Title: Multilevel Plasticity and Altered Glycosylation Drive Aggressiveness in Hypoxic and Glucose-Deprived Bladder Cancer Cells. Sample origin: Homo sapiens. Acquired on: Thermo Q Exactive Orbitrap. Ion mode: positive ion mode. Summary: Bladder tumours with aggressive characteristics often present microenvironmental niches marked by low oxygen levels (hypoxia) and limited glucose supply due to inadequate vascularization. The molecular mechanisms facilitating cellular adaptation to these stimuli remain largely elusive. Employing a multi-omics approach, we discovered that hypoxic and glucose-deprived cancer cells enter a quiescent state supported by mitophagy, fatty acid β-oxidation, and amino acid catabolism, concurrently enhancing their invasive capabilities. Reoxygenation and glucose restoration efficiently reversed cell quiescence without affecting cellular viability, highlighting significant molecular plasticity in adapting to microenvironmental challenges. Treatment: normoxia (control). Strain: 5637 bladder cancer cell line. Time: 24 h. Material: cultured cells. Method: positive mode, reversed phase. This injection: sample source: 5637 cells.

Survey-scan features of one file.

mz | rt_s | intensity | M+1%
299.9231 | 937 | 1.5e5 | -
417.8464 | 937 | 1.5e5 | -
116.0021 | 937 | 1.4e5 | -
94.5029 | 937 | 1.4e5 | -
194.9751 | 937 | 1.3e5 | -
126.0055 | 937 | 1.3e5 | -
105.4925 | 937 | 1.3e5 | -
258.8969 | 937 | 1.1e5 | -
103.5081 | 937 | 9.5e4 | -
497.4561 | 939 | 3.2e5 | -
166.9907 | 939 | 3.1e5 | -
121.9664 | 939 | 2.9e5 | -
168.9667 | 939 | 2.7e5 | -
528.4986 | 939 | 2.7e5 | -
233.9665 | 939 | 2.7e5 | -
136.5239 | 939 | 2.6e5 | -
260.9515 | 939 | 2.5e5 | -
221.9439 | 939 | 2.4e5 | -
209.9933 | 939 | 2.1e5 | -
514.4832 | 939 | 1.8e5 | -
155.0412 | 939 | 1.8e5 | -
203.2231 | 939 | 1.7e5 | -
173.9980 | 939 | 1.6e5 | -
146.1653 | 939 | 1.6e5 | -
123.9646 | 939 | 1.4e5 | -
181.9776 | 939 | 1.4e5 | -
197.0372 | 939 | 1.3e5 | -
105.9542 | 939 | 1.2e5 | -
142.9666 | 939 | 1.2e5 | -
126.9722 | 939 | 1.1e5 | -
113.9704 | 939 | 1.1e5 | -
104.0091 | 940 | 3.4e5 | -
235.9925 | 940 | 2.9e5 | -
249.9385 | 940 | 2.7e5 | -
207.9977 | 940 | 2.6e5 | -
180.0028 | 940 | 2.5e5 | -
150.5213 | 940 | 2.4e5 | -
110.5189 | 940 | 1.9e5 | -
83.5177 | 940 | 1.4e5 | -
300.9503 | 940 | 1.3e5 | -
330.8614 | 940 | 1.1e5 | -
298.9250 | 940 | 9.1e4 | -
137.0001 | 940 | 8.7e4 | -
124.9565 | 940 | 8.5e4 | -
224.9561 | 941 | 2.9e5 | -
162.9494 | 941 | 2.5e5 | -
143.0574 | 941 | 2.2e5 | -
279.9274 | 941 | 1.7e5 | -
245.0027 | 941 | 1.6e5 | -
156.0106 | 941 | 1.5e5 | -
218.9144 | 941 | 1.3e5 | -
143.0209 | 941 | 1.3e5 | -
362.8780 | 941 | 1.2e5 | -
216.9541 | 941 | 1.1e5 | -
202.9419 | 941 | 1.1e5 | -
195.9935 | 942 | 3.0e5 | -
218.9515 | 942 | 3.0e5 | -
161.0502 | 942 | 2.8e5 | -
307.9222 | 942 | 2.8e5 | -
113.9596 | 942 | 1.7e5 | -
186.4861 | 942 | 1.5e5 | -
100.0148 | 942 | 1.0e5 | -
224.0116 | 942 | 9.9e4 | -
100.5105 | 942 | 8.4e4 | -
168.1243 | 942 | 6.2e4 | -
144.0367 | 944 | 3.3e5 | -
113.1077 | 944 | 2.5e5 | -
297.9255 | 944 | 2.4e5 | -
202.1018 | 944 | 2.1e5 | -
170.9851 | 944 | 1.8e5 | -
199.0294 | 944 | 1.7e5 | -
183.9855 | 944 | 1.6e5 | -
187.9986 | 944 | 1.3e5 | -
174.0342 | 944 | 1.2e5 | -
113.9513 | 944 | 1.2e5 | -
272.9974 | 944 | 1.1e5 | -
260.9747 | 944 | 9.8e4 | -
129.0242 | 944 | 8.8e4 | -
193.0876 | 944 | 8.2e4 | -
328.9150 | 945 | 3.5e5 | -
221.0168 | 945 | 2.3e5 | -
83.0610 | 945 | 2.2e5 | -
180.0269 | 945 | 2.1e5 | -
223.9884 | 945 | 1.8e5 | -
237.0272 | 945 | 1.8e5 | -
174.9782 | 945 | 1.6e5 | -
331.8957 | 945 | 1.3e5 | -
347.8676 | 945 | 1.2e5 | -
165.9729 | 945 | 1.1e5 | -
174.0706 | 945 | 1.0e5 | -
142.9934 | 946 | 3.5e5 | -
190.9443 | 946 | 2.9e5 | -
245.9478 | 946 | 2.2e5 | -
281.9531 | 946 | 1.7e5 | -
176.0318 | 946 | 1.3e5 | -
217.9531 | 946 | 1.3e5 | -
285.8938 | 946 | 1.0e5 | -
240.0477 | 946 | 9.1e4 | -
206.9165 | 946 | 8.1e4 | -
149.0297 | 946 | 8.0e4 | -
74.0329 | 946 | 7.5e4 | -
121.0209 | 946 | 6.5e4 | -
121.0270 | 947 | 3.3e5 | -
143.0455 | 947 | 3.0e5 | -
154.9966 | 947 | 1.7e5 | -
160.0549 | 947 | 1.4e5 | -
216.0810 | 947 | 1.3e5 | -
143.0317 | 947 | 1.1e5 | -
98.5157 | 947 | 1.1e5 | -
102.0170 | 947 | 9.8e4 | -
84.0120 | 947 | 9.5e4 | -
462.1463 | 947 | 8.5e4 | -
184.0027 | 949 | 2.5e5 | -
143.0349 | 949 | 2.3e5 | -
142.9954 | 949 | 2.1e5 | -
90.0076 | 949 | 1.7e5 | -
154.9849 | 949 | 1.3e5 | -
325.9201 | 949 | 1.3e5 | -
122.0280 | 949 | 1.2e5 | -
157.0111 | 949 | 1.2e5 | -
82.0658 | 949 | 1.1e5 | -
217.9906 | 949 | 8.5e4 | -
183.0511 | 949 | 8.2e4 | -
171.0345 | 950 | 2.8e5 | -
103.0168 | 950 | 2.6e5 | -
154.9381 | 950 | 1.7e5 | -
109.9895 | 950 | 1.4e5 | -
248.9471 | 950 | 1.4e5 | -
174.9533 | 950 | 1.4e5 | -
255.0440 | 950 | 1.1e5 | -
98.4864 | 950 | 9.3e4 | -
170.0965 | 950 | 8.2e4 | -
182.9193 | 950 | 7.7e4 | -
181.1222 | 950 | 6.8e4 | -
339.1381 | 951 | 1.4e5 | -
98.5386 | 951 | 9.5e4 | -
139.0206 | 951 | 7.9e4 | -
197.0009 | 952 | 2.8e5 | -
113.9598 | 952 | 2.2e5 | -
170.4694 | 952 | 2.0e5 | -
238.4338 | 952 | 1.3e5 | -
175.0545 | 952 | 1.1e5 | -
127.0470 | 952 | 1.0e5 | -
119.0399 | 952 | 9.6e4 | -
131.0116 | 952 | 9.1e4 | -
113.9508 | 954 | 1.6e5 | -
265.9661 | 954 | 1.5e5 | -
214.4564 | 954 | 1.4e5 | -
143.0218 | 954 | 1.2e5 | -
155.0026 | 955 | 3.1e5 | -
113.9326 | 955 | 2.6e5 | -
143.0864 | 955 | 2.1e5 | -
155.0430 | 955 | 1.3e5 | -
172.0539 | 955 | 1.3e5 | -
154.9403 | 955 | 1.2e5 | -
237.9714 | 955 | 1.1e5 | -
173.9974 | 955 | 1.1e5 | -
392.8655 | 955 | 9.0e4 | -
150.9510 | 955 | 8.5e4 | -
108.0009 | 955 | 8.1e4 | -
147.9705 | 956 | 3.1e5 | -
113.9681 | 956 | 2.8e5 | -
242.0346 | 956 | 2.4e5 | -
249.9701 | 956 | 2.0e5 | -
127.9670 | 956 | 1.7e5 | -
99.0112 | 956 | 1.4e5 | -
120.0284 | 956 | 1.4e5 | -
172.0000 | 956 | 1.1e5 | -
119.0495 | 956 | 1.0e5 | -
172.9900 | 956 | 9.9e4 | -
404.8157 | 956 | 8.5e4 | -
209.9400 | 956 | 7.6e4 | -
299.9125 | 957 | 3.5e5 | -
113.9960 | 957 | 3.3e5 | -
167.9820 | 957 | 2.4e5 | -
153.0110 | 957 | 2.0e5 | -
186.0085 | 957 | 1.9e5 | -
214.0035 | 957 | 1.6e5 | -
130.9723 | 957 | 1.6e5 | -
236.9511 | 957 | 1.5e5 | -
153.9977 | 957 | 1.3e5 | -
132.0036 | 957 | 1.1e5 | -
162.9980 | 957 | 1.0e5 | -
237.9350 | 957 | 9.4e4 | -
202.0120 | 957 | 9.2e4 | -
113.9973 | 959 | 2.9e5 | -
113.9600 | 959 | 2.8e5 | -
130.9611 | 959 | 2.1e5 | -
296.9177 | 959 | 1.6e5 | -
494.8111 | 959 | 1.6e5 | -
173.0135 | 959 | 1.5e5 | -
120.0193 | 959 | 1.4e5 | -
120.0598 | 959 | 1.4e5 | -
188.4716 | 959 | 1.3e5 | -
153.9825 | 959 | 1.3e5 | -
351.8387 | 959 | 8.5e4 | -
196.0449 | 959 | 8.3e4 | -
172.9933 | 960 | 2.7e5 | -
98.5154 | 960 | 1.3e5 | -
208.4198 | 960 | 1.3e5 | -
228.9332 | 960 | 9.1e4 | -
195.9488 | 960 | 8.2e4 | -
113.9311 | 961 | 3.0e5 | -
206.4342 | 961 | 2.3e5 | -
273.8934 | 961 | 1.9e5 | -
265.9806 | 961 | 1.4e5 | -
252.9104 | 961 | 1.3e5 | -
83.0394 | 961 | 1.1e5 | -
171.9326 | 961 | 1.1e5 | -
131.9636 | 961 | 1.1e5 | -
96.9612 | 961 | 1.0e5 | -
199.0128 | 961 | 9.9e4 | -
132.9755 | 961 | 7.5e4 | -
139.9823 | 962 | 2.2e5 | -
130.9716 | 962 | 1.9e5 | -
130.9501 | 962 | 1.2e5 | -
259.0499 | 962 | 9.7e4 | -
120.0283 | 962 | 9.7e4 | -
119.0399 | 962 | 7.6e4 | -
449.8139 | 962 | 7.4e4 | -
113.9768 | 963 | 1.4e5 | -
194.9263 | 963 | 1.0e5 | -
136.0050 | 963 | 1.0e5 | -
136.0384 | 963 | 1.0e5 | -
132.9706 | 965 | 1.4e5 | -
173.9806 | 965 | 6.9e4 | -
131.0060 | 966 | 2.4e5 | -
115.9681 | 966 | 9.6e4 | -
128.9900 | 966 | 7.6e4 | -
102.9481 | 966 | 7.5e4 | -
116.9722 | 966 | 6.4e4 | -
251.9140 | 967 | 1.1e5 | -
234.9470 | 967 | 9.1e4 | -
139.0204 | 967 | 9.0e4 | -
130.9261 | 968 | 2.4e5 | -
130.9615 | 968 | 1.8e5 | -
247.8932 | 968 | 7.0e4 | -
471.7955 | 968 | 6.3e4 | -
303.8835 | 970 | 2.8e5 | -
130.9822 | 970 | 1.1e5 | -
132.9647 | 970 | 9.2e4 | -
255.0440 | 971 | 8.3e4 | -
128.9119 | 971 | 8.0e4 | -
271.0862 | 971 | 6.8e4 | -
136.0162 | 972 | 1.9e5 | -
231.0551 | 972 | 1.2e5 | -
136.0047 | 972 | 9.1e4 | -
396.0860 | 973 | 7.6e4 | -
141.9643 | 975 | 1.4e5 | -
131.0066 | 976 | 1.9e5 | -
141.9526 | 976 | 9.1e4 | -
136.0140 | 976 | 7.7e4 | -
164.1150 | 977 | 6.6e4 | -
83.0610 | 977 | 6.5e4 | -
120.0267 | 978 | 2.6e5 | -
113.9313 | 978 | 2.0e5 | -
128.9545 | 978 | 1.8e5 | -
130.9265 | 978 | 1.7e5 | -
82.0658 | 980 | 7.7e4 | -
120.0283 | 981 | 8.5e4 | -
113.9513 | 981 | 6.3e4 | -
111.0237 | 982 | 7.8e4 | -
98.5157 | 982 | 7.5e4 | -
351.8388 | 982 | 7.4e4 | -
173.0134 | 982 | 7.1e4 | -
113.9698 | 983 | 1.5e5 | -
190.9874 | 983 | 7.9e4 | -
157.0111 | 983 | 6.8e4 | -
84.0120 | 983 | 5.9e4 | -
148.9288 | 985 | 6.2e4 | -
160.9694 | 986 | 7.1e4 | -
175.1117 | 986 | 6.2e4 | -
99.0142 | 989 | 3.2e5 | -
106.9431 | 990 | 8.8e4 | -
136.0835 | 990 | 6.2e4 | -
128.9901 | 990 | 6.0e4 | -
135.9806 | 991 | 1.6e5 | -
512.4755 | 991 | 8.5e4 | -
195.9489 | 992 | 1.0e5 | -
143.9626 | 992 | 7.7e4 | -
111.0237 | 992 | 7.1e4 | -
237.9348 | 992 | 7.0e4 | -
162.9562 | 992 | 6.1e4 | -
168.1243 | 992 | 5.8e4 | -
135.9790 | 994 | 2.5e5 | -
119.0495 | 994 | 7.6e4 | -
106.9924 | 994 | 7.3e4 | -
126.9721 | 994 | 7.2e4 | -
149.0446 | 994 | 6.9e4 | -
90.0090 | 996 | 2.1e5 | -
183.1379 | 996 | 7.4e4 | -
127.0215 | 996 | 7.3e4 | -
113.9510 | 998 | 1.1e5 | -
139.0205 | 998 | 9.4e4 | -
150.9510 | 998 | 7.2e4 | -
98.5157 | 998 | 6.6e4 | -
100.9322 | 998 | 6.5e4 | -
297.9255 | 999 | 6.2e4 | -
113.9602 | 1000 | 1.7e5 | -
363.7893 | 1000 | 9.4e4 | -
116.9722 | 1000 | 9.4e4 | -
210.9327 | 1000 | 7.4e4 | -
130.9710 | 1001 | 1.4e5 | -
120.0282 | 1001 | 8.7e4 | -
132.9027 | 1001 | 7.8e4 | -
178.9907 | 1001 | 6.5e4 | -
97.1018 | 1003 | 8.0e4 | -
193.9299 | 1003 | 7.8e4 | -
124.0245 | 1003 | 6.8e4 | -
99.0141 | 1005 | 3.1e5 | -
136.0163 | 1005 | 2.1e5 | -
113.9766 | 1005 | 1.0e5 | -
172.1694 | 1005 | 7.1e4 | -
143.0703 | 1005 | 6.1e4 | -
139.0203 | 1006 | 1.0e5 | -
214.0035 | 1006 | 7.0e4 | -
242.0343 | 1006 | 5.7e4 | -
181.1586 | 1008 | 8.2e4 | -
157.0111 | 1008 | 7.7e4 | -
127.0470 | 1008 | 7.1e4 | -
141.9645 | 1009 | 1.7e5 | -
120.0282 | 1009 | 7.9e4 | -
164.0788 | 1009 | 7.7e4 | -
150.0914 | 1009 | 6.9e4 | -
136.0046 | 1010 | 1.3e5 | -
130.9274 | 1010 | 1.3e5 | -
139.0203 | 1010 | 8.9e4 | -
83.0394 | 1010 | 7.2e4 | -
111.0237 | 1010 | 6.1e4 | -
277.8977 | 1012 | 6.5e4 | -
135.9802 | 1013 | 2.2e5 | -
136.0835 | 1013 | 6.0e4 | -
162.9835 | 1013 | 5.9e4 | -
211.1692 | 1013 | 5.4e4 | -
113.9601 | 1014 | 1.7e5 | -
162.0549 | 1014 | 8.3e4 | -
164.1150 | 1014 | 7.4e4 | -
109.0110 | 1014 | 7.4e4 | -
151.9496 | 1014 | 6.6e4 | -
264.8728 | 1014 | 6.3e4 | -
265.9807 | 1015 | 6.8e4 | -
155.1431 | 1015 | 6.8e4 | -
99.0142 | 1017 | 3.0e5 | -
119.0399 | 1017 | 6.1e4 | -
258.8966 | 1018 | 6.7e4 | -
184.9857 | 1019 | 7.1e4 | -
126.9723 | 1019 | 6.3e4 | -
115.5389 | 1021 | 9.3e4 | -
113.9698 | 1021 | 8.5e4 | -
120.0280 | 1021 | 7.9e4 | -
178.9908 | 1021 | 6.1e4 | -
99.0140 | 1022 | 2.8e5 | -
136.0163 | 1022 | 2.2e5 | -
130.0434 | 1022 | 6.7e4 | -
132.0808 | 1022 | 5.5e4 | -
297.9254 | 1023 | 7.0e4 | -
111.0395 | 1023 | 6.8e4 | -
196.0687 | 1023 | 6.5e4 | -
160.9696 | 1023 | 6.2e4 | -
139.0202 | 1024 | 9.5e4 | -
88.0238 | 1024 | 8.5e4 | -
84.0120 | 1024 | 6.3e4 | -
117.1026 | 1024 | 6.0e4 | -
195.1380 | 1026 | 8.0e4 | -
184.0041 | 1026 | 7.2e4 | -
232.0137 | 1026 | 7.1e4 | -
164.1151 | 1027 | 6.7e4 | -
116.9722 | 1027 | 6.5e4 | -
168.1243 | 1027 | 6.5e4 | -
157.0111 | 1028 | 7.3e4 | -
246.8621 | 1028 | 6.9e4 | -
120.0282 | 1028 | 6.0e4 | -
207.9854 | 1030 | 7.3e4 | -
179.1179 | 1030 | 6.8e4 | -
204.0081 | 1030 | 6.5e4 | -
98.5156 | 1030 | 6.4e4 | -
141.9645 | 1031 | 1.5e5 | -
124.0246 | 1031 | 8.0e4 | -
119.0496 | 1031 | 7.0e4 | -
294.8628 | 1031 | 6.6e4 | -
236.0341 | 1031 | 6.4e4 | -
115.9682 | 1032 | 7.3e4 | -
113.9600 | 1033 | 1.6e5 | -
117.9599 | 1033 | 8.3e4 | -
143.9627 | 1033 | 6.5e4 | -
163.0944 | 1033 | 6.2e4 | -
100.9322 | 1033 | 5.6e4 | -
136.0044 | 1036 | 1.3e5 | -
113.9509 | 1036 | 1.1e5 | -
142.9558 | 1036 | 6.5e4 | -
90.0090 | 1038 | 2.3e5 | -
234.9470 | 1038 | 7.1e4 | -
178.9907 | 1038 | 6.6e4 | -
512.4755 | 1040 | 1.3e5 | -
83.0394 | 1040 | 1.1e5 | -
193.1588 | 1040 | 8.3e4 | -
120.0282 | 1040 | 7.4e4 | -
247.2056 | 1041 | 6.2e4 | -
251.9141 | 1042 | 7.7e4 | -
136.0284 | 1044 | 1.9e5 | -
